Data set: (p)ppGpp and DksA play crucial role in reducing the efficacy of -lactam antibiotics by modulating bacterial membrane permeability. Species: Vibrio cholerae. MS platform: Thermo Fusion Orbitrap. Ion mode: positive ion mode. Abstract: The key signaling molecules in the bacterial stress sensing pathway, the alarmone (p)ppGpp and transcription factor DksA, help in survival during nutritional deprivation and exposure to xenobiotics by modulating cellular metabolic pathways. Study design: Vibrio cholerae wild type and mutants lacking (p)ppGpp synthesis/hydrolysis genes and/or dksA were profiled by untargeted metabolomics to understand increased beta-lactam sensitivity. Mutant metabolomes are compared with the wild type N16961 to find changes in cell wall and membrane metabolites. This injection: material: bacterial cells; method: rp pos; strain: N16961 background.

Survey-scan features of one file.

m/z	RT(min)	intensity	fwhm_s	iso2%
183.1013	0.16	8.7e3	11	-
115.0503	0.19	4.2e3	7	-
96.0890	0.19	4.1e3	12	-
164.9797	0.22	4.4e3	11	-
183.1015	0.25	1.0e4	9	-
116.0166	0.25	4.9e3	21	-
215.2006	0.25	4.4e3	19	-
142.1308	0.25	3.9e3	16	-
104.0344	0.28	4.6e3	23	-
165.0910	0.31	3.3e4	9	-
90.0632	0.31	5.2e3	18	-
174.0762	0.31	4.2e3	16	-
257.2113	0.34	5.0e3	18	-
179.1795	0.34	4.9e3	27	-
236.2090	0.34	4.6e3	16	-
223.0966	0.34	4.3e3	18	-
251.2371	0.34	3.8e3	19	-
293.2882	0.34	3.8e3	14	-
143.0340	0.37	5.3e3	27	-
266.9780	0.37	3.8e3	19	-
159.1129	0.40	5.1e3	25	-
93.0128	0.40	4.9e3	16	-
207.2109	0.40	4.5e3	9	-
144.1101	0.40	4.4e3	16	-
136.0758	0.40	3.5e3	7	-
177.1274	0.43	4.7e3	16	-
112.0758	0.43	4.5e3	9	-
241.2527	0.46	5.5e3	28	-
152.0165	0.46	4.3e3	25	-
179.1067	0.49	5.1e3	7	-
253.2164	0.52	8.6e3	7	-
162.9914	0.55	4.9e4	5	-
125.9864	0.55	3.3e4	5	-
166.9864	0.55	2.5e4	5	-
176.9707	0.55	1.8e4	9	-
177.0071	0.55	1.7e4	5	-
130.0863	0.57	3.7e4	11	-
215.1254	0.60	4.3e4	9	-
175.1095	0.60	4.1e4	11	-
301.1411	0.60	3.8e4	9	-
185.1149	0.60	3.8e4	9	-
441.2976	0.60	3.4e4	11	-
184.0581	0.60	2.5e4	11	-
225.1827	0.60	2.2e4	14	-
237.1830	0.60	1.7e4	11	-
324.0455	0.69	3.4e4	7	-
118.0863	0.72	4.5e4	5	-
87.0442	0.72	2.9e4	145	-
131.0339	0.72	2.3e4	5	-
360.0690	0.72	2.3e4	7	-
183.1744	0.72	1.9e4	406	-
203.0855	0.72	1.8e4	11	-
203.0811	0.72	1.2e4	11	-
132.0656	0.75	1.6e4	14	-
85.0285	0.75	1.5e4	14	-
119.0855	0.75	1.4e4	28	-
356.0759	0.75	1.4e4	7	-
589.0444	0.75	8.0e3	19	-
115.0369	0.78	4.7e4	5	-
117.1023	0.78	3.3e4	5	-
320.1453	0.78	3.0e4	9	-
186.0761	0.78	2.9e4	7	-
177.0071	0.78	2.7e4	7	-
260.0531	0.78	1.8e4	7	-
113.0234	0.78	1.7e4	11	-
117.0547	0.78	1.3e4	11	-
114.0551	0.78	1.3e4	37	-
146.0812	0.78	1.2e4	12	-
126.0550	0.78	8.8e3	406	-
630.0708	0.81	5.0e4	12	-
428.0368	0.81	3.7e4	14	-
429.0898	0.81	3.3e4	9	-
145.0496	0.81	2.6e4	12	-
127.0391	0.81	2.4e4	12	-
248.1241	0.81	2.4e4	7	-
173.0921	0.81	2.3e4	7	-
138.0550	0.81	2.2e4	9	-
405.0096	0.81	2.2e4	19	-
97.0285	0.81	2.0e4	12	-
206.1023	0.81	1.5e4	9	-
201.0370	0.81	1.5e4	5	-
143.0339	0.81	1.5e4	7	-
93.0548	0.81	1.3e4	9	-
100.0758	0.81	1.2e4	11	-
88.0394	0.81	1.2e4	7	-
71.0493	0.81	1.2e4	259	-
198.0864	0.81	1.1e4	9	-
129.0543	0.81	7.6e3	69	-
143.0815	0.81	7.5e3	18	-
381.0794	0.84	4.5e4	9	-
276.1191	0.84	4.4e4	7	-
144.0656	0.84	4.2e4	11	-
347.0251	0.84	4.2e4	7	-
689.2112	0.84	3.8e4	9	-
522.2029	0.84	3.3e4	7	-
246.1271	0.84	1.8e4	5	-
217.1183	0.84	1.5e4	5	-
255.1452	0.84	1.3e4	12	-
250.1115	0.84	1.2e4	5	-
119.0178	0.84	9.1e3	7	-
247.1288	0.87	4.7e4	7	-
255.1721	0.87	7.8e3	14	-
652.0528	0.90	1.2e4	12	-
208.1777	0.90	5.9e3	9	-
178.9927	0.93	3.2e4	11	-
172.9847	0.93	1.3e4	7	-
223.0029	0.93	6.8e3	7	-
293.0084	0.96	4.5e4	9	-
306.9973	0.96	3.6e4	9	-
321.9619	0.96	3.5e4	9	-
233.9458	0.96	3.0e4	11	-
234.9536	0.96	2.9e4	9	-
322.9698	0.96	2.6e4	9	-
167.0914	0.96	2.6e4	12	-
441.0191	0.96	1.9e4	7	-
203.0036	0.96	1.9e4	11	-
204.9924	0.96	1.8e4	11	-
291.0198	0.96	1.5e4	7	-
237.0793	0.96	1.4e4	46	-
247.2267	0.96	7.1e3	9	-
190.9863	0.96	6.8e3	7	-
236.9540	0.96	4.4e3	7	-
373.1056	0.99	3.9e4	32	-
322.9928	0.99	3.0e4	51	-
341.0034	0.99	2.4e4	69	-
205.0473	0.99	1.2e4	9	-
404.9741	0.99	9.4e3	7	-
159.0652	0.99	5.7e3	11	-
477.1463	0.99	5.6e3	12	-
404.1273	0.99	5.4e3	18	-
373.0806	0.99	5.3e3	9	-
362.9853	1.02	1.5e4	44	-
288.2250	1.02	5.5e3	9	-
187.1692	1.02	5.2e3	11	-
158.0812	1.02	5.0e3	20	-
179.0171	1.05	5.2e4	9	-
162.9737	1.05	3.8e4	9	-
240.9876	1.05	2.4e4	7	-
80.0208	1.05	2.1e4	9	-
180.9842	1.05	1.8e4	9	-
159.0309	1.05	1.7e4	7	-
256.9599	1.05	1.6e4	7	-
223.9437	1.05	1.4e4	9	-
194.9903	1.05	1.2e4	7	-
233.1570	1.05	1.1e4	9	-
139.0536	1.05	7.0e3	7	-
128.1152	1.05	5.7e3	18	-
201.1121	1.05	5.0e3	12	-
141.0659	1.05	4.9e3	27	-
178.9460	1.08	2.6e4	9	-
130.9652	1.08	2.1e4	16	-
266.0870	1.08	1.4e4	16	-
484.2015	1.08	1.3e4	7	-
209.9644	1.08	1.1e4	7	-
165.0067	1.08	8.6e3	7	-
317.2121	1.08	8.2e3	9	-
165.1387	1.08	6.2e3	121	-
225.1849	1.08	6.1e3	35	-
74.0683	1.08	5.6e3	12	-
118.9791	1.08	5.2e3	16	-
484.1167	1.11	2.1e4	9	-
129.1023	1.11	1.4e4	11	-
308.0644	1.11	1.1e4	9	-
146.9739	1.11	5.9e3	16	-
131.1067	1.11	4.7e3	20	-
131.9505	1.11	4.7e3	14	-
287.1112	1.14	4.5e4	7	-
153.0537	1.14	2.8e4	7	-
242.5620	1.14	2.3e4	7	-
417.1243	1.14	2.2e4	9	-
245.0768	1.14	1.3e4	9	-
349.0675	1.14	1.3e4	18	-
260.1969	1.14	1.1e4	9	-
398.0960	1.14	8.5e3	28	-
130.6021	1.14	7.4e3	7	-
116.1071	1.14	5.7e3	20	-
266.0748	1.17	4.9e4	9	-
190.0126	1.17	4.5e4	9	-
370.0524	1.17	2.9e4	23	-
130.0864	1.17	2.3e4	25	-
211.0689	1.17	1.5e4	7	-
167.0373	1.17	1.3e4	9	-
259.0925	1.17	1.3e4	16	-
301.1507	1.17	1.3e4	9	-
146.0925	1.17	1.1e4	7	-
371.0364	1.17	1.1e4	7	-
217.1295	1.17	8.5e3	12	-
189.0192	1.17	6.9e3	7	-
375.2239	1.17	6.4e3	18	-
214.9975	1.19	2.7e4	7	-
386.0473	1.19	2.1e4	5	-
240.1078	1.19	1.8e4	7	-
217.0819	1.19	1.6e4	14	-
267.0588	1.19	1.5e4	9	-
187.0601	1.19	1.5e4	5	-
135.0166	1.19	1.4e4	7	-
275.0738	1.19	9.5e3	14	-
344.0884	1.19	9.1e3	7	-
137.0458	1.19	9.0e3	7	-
189.0870	1.19	9.0e3	9	-
138.0550	1.19	6.6e3	14	-
153.0338	1.19	6.0e3	27	-
254.9754	1.19	5.6e3	7	-
261.0371	1.22	2.3e4	9	-
306.3003	1.22	1.8e4	25	-
143.9969	1.22	1.1e4	19	-
267.1321	1.22	1.0e4	7	-
271.0901	1.22	9.7e3	7	-
128.0194	1.22	6.5e3	19	-
141.9587	1.25	4.0e4	199	-
172.9770	1.25	2.6e4	19	-
125.9863	1.25	2.3e4	12	-
158.0029	1.25	1.4e4	9	-
84.0809	1.25	1.2e4	12	-
184.9856	1.25	1.1e4	12	-
332.2796	1.25	8.5e3	21	-
278.2328	1.25	8.1e3	14	-
182.9852	1.25	7.8e3	11	-
504.0616	1.25	6.9e3	7	-
128.1071	1.25	5.1e3	7	-
205.1223	1.25	4.8e3	19	-
320.3160	1.28	2.8e4	21	-
159.9692	1.28	1.2e4	223	-
286.0898	1.28	1.1e4	11	-
124.1206	1.28	6.6e3	11	-
176.0554	1.31	2.3e4	16	-
234.0972	1.31	1.7e4	58	-
289.1507	1.31	9.3e3	21	-
433.2042	1.31	6.4e3	16	-
184.0581	1.31	6.4e3	19	-
215.2006	1.31	5.9e3	9	-
88.0394	1.31	4.3e3	7	-
125.0369	1.34	2.2e4	12	-
130.9652	1.34	2.2e4	18	-
198.0373	1.34	1.4e4	19	-
146.0270	1.34	1.2e4	9	-
284.2949	1.34	1.0e4	188	-
398.2902	1.34	9.7e3	7	-
96.0445	1.34	8.4e3	9	-
124.0220	1.37	1.3e4	7	-
371.0366	1.37	5.8e3	9	-
250.2013	1.37	4.6e3	21	-
93.0548	1.37	4.0e3	9	-
81.0530	1.37	3.9e3	14	-
168.0655	1.40	3.5e4	16	-
330.0731	1.40	2.9e4	16	-
310.0870	1.40	2.5e4	14	-
680.1102	1.40	2.1e4	18	-
85.0286	1.40	1.4e4	53	-
148.0427	1.40	1.2e4	11	-
382.1722	1.40	9.0e3	18	-
276.1079	1.40	8.8e3	18	-
193.1218	1.40	7.1e3	43	-
163.1482	1.40	6.4e3	167	-
227.1642	1.40	5.3e3	30	-
431.0682	1.40	4.6e3	11	-
175.1481	1.40	4.3e3	9	-
104.0530	1.43	3.6e4	11	-
131.0340	1.43	3.3e4	11	-
251.0697	1.43	2.3e4	12	-
227.2370	1.43	1.3e4	167	-
232.9969	1.43	1.1e4	11	-
303.1663	1.43	1.0e4	14	-
183.1015	1.43	9.2e3	50	-
166.0532	1.43	6.2e3	9	-
392.2879	1.43	5.9e3	32	-
236.0766	1.43	5.5e3	12	-
166.0944	1.43	4.5e3	27	-
172.0403	1.46	1.0e4	7	-
225.0430	1.46	8.5e3	149	-
99.0918	1.46	8.3e3	14	-
702.0925	1.46	6.8e3	11	-
158.0448	1.46	6.2e3	18	-
247.2268	1.46	6.2e3	39	-
115.0503	1.46	4.7e3	14	-
208.1777	1.46	4.2e3	23	-
386.0472	1.49	1.3e4	12	-
333.1770	1.49	6.8e3	14	-
103.0391	1.49	6.8e3	133	-
161.0961	1.49	6.0e3	55	-
177.1274	1.49	3.9e3	39	-
220.0816	1.52	2.5e4	16	-
141.0911	1.52	1.6e4	51	-
304.1139	1.52	1.1e4	11	-
421.3222	1.52	1.0e4	60	-
187.0601	1.52	9.3e3	11	-
240.1078	1.52	8.2e3	9	-
117.0547	1.52	6.7e3	58	-
193.1222	1.52	6.2e3	18	-
267.2318	1.52	5.9e3	11	-
299.1264	1.52	5.8e3	41	-
253.1799	1.52	5.6e3	11	-
100.0394	1.52	5.5e3	46	-
270.2509	1.52	4.3e3	19	-
142.1672	1.52	3.8e3	11	-
205.0707	1.55	1.7e4	12	-
221.0845	1.55	7.9e3	190	-
169.0860	1.55	7.4e3	172	-
152.0165	1.55	5.5e3	14	-
163.0390	1.55	4.5e3	14	-
161.1172	1.55	4.2e3	11	-
215.0162	1.58	3.9e4	14	-
381.1018	1.58	1.5e4	7	-
265.2527	1.58	8.0e3	186	-
133.0346	1.58	7.4e3	53	-
146.0812	1.58	6.2e3	149	-
285.2426	1.58	5.4e3	16	-
197.1157	1.58	5.3e3	39	-
182.1036	1.61	1.2e4	14	-
115.0389	1.61	7.5e3	25	-
147.0288	1.61	6.4e3	11	-
143.0816	1.61	5.6e3	32	-
138.0429	1.64	5.1e4	12	-
136.9532	1.64	1.6e4	28	-
224.0778	1.64	1.5e4	16	-
129.0183	1.64	1.4e4	14	-
274.0815	1.64	1.3e4	9	-
250.1299	1.64	1.2e4	11	-
224.1142	1.64	1.1e4	14	-
183.1015	1.64	1.0e4	12	-
137.0263	1.64	1.0e4	9	-
276.9868	1.64	9.8e3	14	-
186.9914	1.64	8.9e3	14	-
291.9513	1.64	8.0e3	12	-
237.1849	1.64	6.2e3	64	-
201.1122	1.64	5.3e3	12	-
275.1350	1.64	5.2e3	18	-
160.0248	1.64	4.6e3	7	-
81.0449	1.64	4.4e3	25	-
203.1431	1.64	4.1e3	19	-
205.9875	1.64	4.0e3	21	-
175.0017	1.67	4.7e4	12	-
130.9652	1.67	2.4e4	23	-
220.9983	1.67	1.4e4	9	-
296.0635	1.67	1.4e4	9	-
433.2787	1.67	1.4e4	12	-
311.0403	1.67	1.3e4	9	-
175.0237	1.67	9.3e3	12	-
419.2630	1.67	9.3e3	11	-
477.0420	1.67	8.8e3	9	-
357.0369	1.67	7.3e3	7	-
139.0026	1.67	5.9e3	9	-
205.1183	1.67	5.7e3	14	-
181.0097	1.67	5.6e3	9	-
299.0793	1.70	1.8e4	156	-
216.1706	1.70	1.8e4	21	-
210.0609	1.70	1.8e4	14	-
298.1147	1.70	1.4e4	12	-
245.0769	1.70	5.3e3	12	-
202.9637	1.70	4.9e3	16	-
99.0442	1.73	1.4e4	307	-
320.1453	1.73	1.0e4	14	-
431.0682	1.73	5.5e3	7	-
141.0659	1.73	5.0e3	25	-
95.0493	1.73	4.9e3	27	-
152.9692	1.73	4.5e3	18	-
149.9611	1.76	4.9e4	170	-
247.1289	1.76	3.4e4	14	-
105.0034	1.76	2.6e4	133	-
374.1031	1.76	1.1e4	50	-
213.2213	1.76	8.2e3	207	-
187.1077	1.76	6.7e3	19	-
176.9707	1.76	5.2e3	51	-
180.0880	1.79	3.1e4	16	-
163.0616	1.79	2.0e4	11	-
520.1393	1.79	6.7e3	60	-
255.0810	1.79	6.6e3	12	-
173.0800	1.79	5.8e3	25	-
431.0861	1.79	5.1e3	12	-
195.1108	1.79	5.0e3	14	-
139.1393	1.79	5.0e3	12	-
177.9560	1.82	4.3e4	151	-
246.1449	1.82	1.9e4	14	-
255.2683	1.82	1.5e4	136	-
173.1536	1.82	8.2e3	204	-
107.9505	1.82	6.7e3	99	-
280.0968	1.82	5.4e3	9	-
193.1211	1.82	5.2e3	19	-
300.2615	1.82	5.1e3	16	-
389.2146	1.82	5.1e3	9	-
158.1257	1.82	4.8e3	7	-
138.0550	1.82	3.9e3	25	-
152.0319	1.84	2.7e4	12	-
132.9983	1.84	1.4e4	131	-
166.0724	1.84	1.3e4	9	-
277.2486	1.84	1.1e4	128	-
318.1296	1.84	9.7e3	21	-
276.1555	1.84	8.0e3	9	-
137.0597	1.84	7.6e3	46	-
285.2425	1.84	5.5e3	28	-
260.1242	1.84	5.3e3	11	-
155.0815	1.84	4.3e3	14	-
290.1347	1.87	1.7e4	12	-
344.0893	1.87	9.5e3	27	-
245.9490	1.87	6.7e3	25	-
184.9856	1.87	5.5e3	39	-
107.0856	1.90	1.5e4	277	-
184.0581	1.90	1.3e4	23	-
368.0855	1.90	7.6e3	18	-
175.0965	1.90	5.2e3	19	-
